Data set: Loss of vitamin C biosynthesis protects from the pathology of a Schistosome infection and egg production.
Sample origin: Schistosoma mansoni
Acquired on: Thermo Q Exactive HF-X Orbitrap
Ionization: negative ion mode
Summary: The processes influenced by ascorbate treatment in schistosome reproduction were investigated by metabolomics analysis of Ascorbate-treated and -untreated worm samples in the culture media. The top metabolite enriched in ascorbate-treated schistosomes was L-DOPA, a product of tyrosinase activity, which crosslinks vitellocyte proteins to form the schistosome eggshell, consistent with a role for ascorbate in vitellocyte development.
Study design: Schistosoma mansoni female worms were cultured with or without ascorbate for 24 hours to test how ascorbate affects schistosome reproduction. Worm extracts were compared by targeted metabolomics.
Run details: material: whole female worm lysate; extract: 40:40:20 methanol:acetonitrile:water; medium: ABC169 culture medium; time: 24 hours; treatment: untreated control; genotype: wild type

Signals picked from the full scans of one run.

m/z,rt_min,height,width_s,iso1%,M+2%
137.024,13.39,1.8e5,56,-,-
199.170,13.39,1.7e5,30,-,-
85.029,13.39,1.6e5,14,-,-
138.020,13.39,1.5e5,32,-,-
78.959,13.39,1.5e5,21,-,-
103.040,13.39,1.3e5,7,-,-
181.072,13.39,1.2e5,3,-,-
225.405,13.39,1.2e5,5,-,-
171.077,13.39,9.8e4,28,-,-
131.071,13.39,9.6e4,32,-,-
221.025,13.41,3.0e6,13,-,-
172.958,13.41,1.7e6,12,-,-
406.902,13.41,8.7e5,20,-,-
135.945,13.41,5.8e5,16,-,-
223.020,13.41,1.5e5,10,-,-
338.989,13.55,9.7e4,19,-,-
116.928,13.59,2.0e6,5,-,-
94.981,13.61,2.4e6,6,-,-
223.029,13.61,1.0e5,26,-,-
74.025,13.63,5.3e5,6,-,-
95.980,13.63,1.1e5,38,-,-
165.026,13.63,9.9e4,13,-,-
165.058,13.69,3.9e5,12,-,-
71.014,13.69,9.9e4,24,-,-
147.030,13.69,9.7e4,7,-,-
114.056,13.70,1.6e6,6,7,-
102.056,13.70,3.8e5,35,-,-
94.994,13.70,2.8e5,7,-,-
122.022,13.70,1.1e5,30,-,-
181.072,13.70,1.1e5,13,-,-
241.082,13.70,1.0e5,27,-,-
116.928,13.72,2.4e6,18,-,-
101.024,13.72,1.7e6,9,-,-
137.003,13.72,1.6e6,21,-,-
87.045,13.72,4.1e5,8,-,-
111.020,13.72,2.2e5,33,-,-
255.225,13.72,9.7e4,31,-,-
145.098,13.74,1.0e6,11,-,-
168.989,13.74,6.7e5,16,-,-
145.062,13.74,6.3e5,12,-,-
130.087,13.74,3.5e5,20,-,-
88.004,13.74,2.6e5,17,-,-
146.046,13.74,2.5e5,18,-,-
122.025,13.74,2.4e5,22,-,-
98.025,13.74,2.1e5,8,-,-
114.020,13.74,2.1e5,57,-,-
146.025,13.74,1.6e5,36,-,-
94.981,13.76,2.4e6,9,-,-
88.040,13.76,1.8e6,9,-,-
134.047,13.76,1.7e6,9,-,-
156.991,13.76,1.6e6,9,-,-
87.009,13.76,9.6e5,9,-,-
118.051,13.76,6.3e5,12,-,-
74.025,13.76,6.1e5,8,-,-
104.035,13.76,5.4e5,13,-,-
75.009,13.76,4.1e5,14,-,-
130.051,13.76,3.1e5,22,-,-
117.929,13.76,2.6e5,13,-,-
127.051,13.76,2.0e5,22,-,-
388.892,13.76,1.9e5,21,-,-
96.960,13.76,1.8e5,14,-,-
112.040,13.76,1.5e5,61,-,-
140.035,13.76,1.4e5,14,-,-
131.046,13.76,1.3e5,16,-,-
129.092,13.76,1.2e5,58,-,-
171.077,13.76,1.0e5,41,-,-
238.892,13.78,6.7e5,15,-,-
154.960,13.78,2.8e5,72,-,-
222.098,13.78,1.7e5,19,-,-
225.407,13.78,1.3e5,9,-,-
101.024,13.82,1.6e6,10,-,-
165.022,13.82,3.1e5,11,-,-
255.237,13.82,2.2e5,9,-,-
89.024,13.88,3.1e6,10,-,-
181.072,13.88,1.2e5,6,-,-
134.047,13.90,1.7e6,12,-,-
73.029,13.90,3.3e5,58,-,-
100.985,13.90,1.3e5,19,-,-
164.980,13.92,4.7e5,16,-,-
210.932,13.92,3.6e5,42,-,-
165.023,13.92,2.8e5,42,-,-
157.062,13.92,2.0e5,39,-,-
115.076,13.92,2.0e5,39,-,-
121.005,13.92,1.3e5,30,-,-
167.026,13.92,1.2e5,40,-,-
207.051,13.92,1.1e5,51,-,-
126.056,13.92,9.6e4,37,-,-
101.024,13.96,2.3e6,14,-,-
135.971,13.96,9.4e5,42,-,-
135.945,13.96,6.9e5,57,-,-
170.833,13.96,5.2e5,31,-,-
129.056,13.96,4.6e5,39,-,-
124.040,13.96,4.3e5,39,-,-
165.060,13.96,3.6e5,10,-,-
165.015,13.96,3.4e5,17,-,-
142.051,13.96,3.2e5,20,-,-
116.072,13.96,3.2e5,39,-,-
109.041,13.96,2.9e5,8,-,-
123.902,13.96,2.0e5,56,-,-
173.957,13.96,1.8e5,12,-,-
93.035,13.96,1.8e5,40,-,-
141.019,13.96,1.7e5,19,-,-
138.020,13.96,1.5e5,19,-,-
181.071,13.96,1.3e5,6,-,-
147.030,13.96,1.3e5,8,-,-
221.067,13.96,1.2e5,58,-,-
153.030,13.96,1.1e5,9,-,-
127.040,13.96,9.9e4,10,-,-
137.003,13.98,1.5e6,8,-,-
156.998,13.98,1.8e5,53,-,-
408.899,13.98,1.5e5,51,-,-
225.408,13.98,1.3e5,16,-,-
170.997,13.98,1.2e5,27,-,-
158.046,13.98,9.6e4,34,-,-
101.061,14.00,6.4e5,5,-,-
194.910,14.00,1.3e5,12,-,-
72.993,14.01,1.3e5,56,-,-
235.954,14.01,1.2e5,25,-,-
132.923,14.01,9.8e4,33,-,-
99.006,14.05,7.2e5,43,-,-
164.980,14.05,3.7e5,7,-,-
162.982,14.05,1.7e5,39,-,-
119.011,14.05,1.6e5,37,-,-
159.030,14.05,1.4e5,39,-,-
143.108,14.05,1.3e5,31,-,-
121.005,14.05,1.2e5,15,-,-
85.004,14.07,1.5e5,30,-,-
184.984,14.07,1.5e5,40,-,-
172.958,14.09,1.7e6,35,-,-
157.087,14.09,3.5e5,35,-,-
94.993,14.09,3.2e5,10,-,-
181.009,14.09,1.9e5,30,-,-
241.217,14.09,1.3e5,39,-,-
262.955,14.09,1.2e5,23,-,-
114.936,14.09,1.1e5,58,-,-
220.945,14.09,1.1e5,51,-,-
117.019,14.11,4.8e5,39,-,-
115.040,14.11,4.7e5,35,-,-
136.040,14.11,3.9e5,57,-,-
143.071,14.11,3.3e5,31,-,-
129.019,14.11,2.7e5,30,-,-
232.925,14.11,2.4e5,21,-,-
119.059,14.11,1.5e5,22,-,-
237.125,14.11,1.2e5,31,-,-
256.236,14.13,2.1e6,35,-,-
325.184,14.13,4.2e5,6,17,-
311.169,14.13,4.2e5,5,12,-
112.999,14.13,2.6e5,57,-,-
237.091,14.13,2.5e5,7,-,-
281.249,14.13,2.2e5,12,-,-
339.200,14.13,2.1e5,5,-,-
279.233,14.13,1.6e5,7,-,-
297.153,14.13,1.4e5,5,-,-
309.171,14.13,1.2e5,72,-,-
85.029,14.13,1.2e5,24,-,-
164.072,14.13,1.1e5,85,-,-
94.030,14.13,1.1e5,27,-,-
90.028,14.13,1.0e5,39,-,-
253.217,14.13,9.7e4,28,-,-
384.972,14.15,1.0e6,35,-,-
157.123,14.15,3.2e5,39,-,-
113.024,14.15,3.1e5,35,-,-
255.237,14.15,3.0e5,6,-,-
102.020,14.15,2.4e5,31,-,-
156.005,14.15,1.4e5,42,-,-
225.410,14.15,1.1e5,24,-,-
115.004,14.15,1.1e5,22,-,-
94.981,14.17,2.4e6,16,-,-
134.047,14.17,1.9e6,28,-,-
114.056,14.17,1.7e6,28,-,-
96.970,14.17,6.2e5,39,-,-
172.970,14.17,3.9e5,61,-,-
168.836,14.17,3.3e5,40,-,-
172.830,14.17,2.8e5,30,-,-
217.003,14.17,2.6e5,61,-,-
196.970,14.17,1.8e5,40,-,-
133.014,14.17,1.5e5,39,-,-
256.992,14.19,7.1e5,35,-,-
214.981,14.19,6.3e5,35,-,-
326.111,14.19,5.0e5,35,-,-
201.026,14.19,4.4e5,35,-,-
155.004,14.19,3.1e5,51,-,-
263.035,14.19,2.9e5,51,-,-
137.940,14.19,2.5e5,39,-,-
78.959,14.19,1.6e5,28,-,-
158.989,14.19,1.5e5,28,-,-
142.996,14.19,1.4e5,56,-,-
117.056,14.19,1.2e5,30,-,-
125.024,14.21,2.0e5,46,-,-
116.972,14.21,1.7e5,39,-,-
174.992,14.21,1.5e5,40,-,-
136.991,14.21,1.4e5,42,-,-
328.925,14.23,8.6e5,35,-,-
166.054,14.23,6.9e5,35,-,-
250.948,14.23,4.8e5,53,-,-
292.958,14.23,3.4e5,35,-,-
232.979,14.23,2.8e5,39,-,-
116.035,14.23,2.4e5,39,-,-
180.017,14.23,2.0e5,42,-,-
169.098,14.23,1.7e5,59,-,-
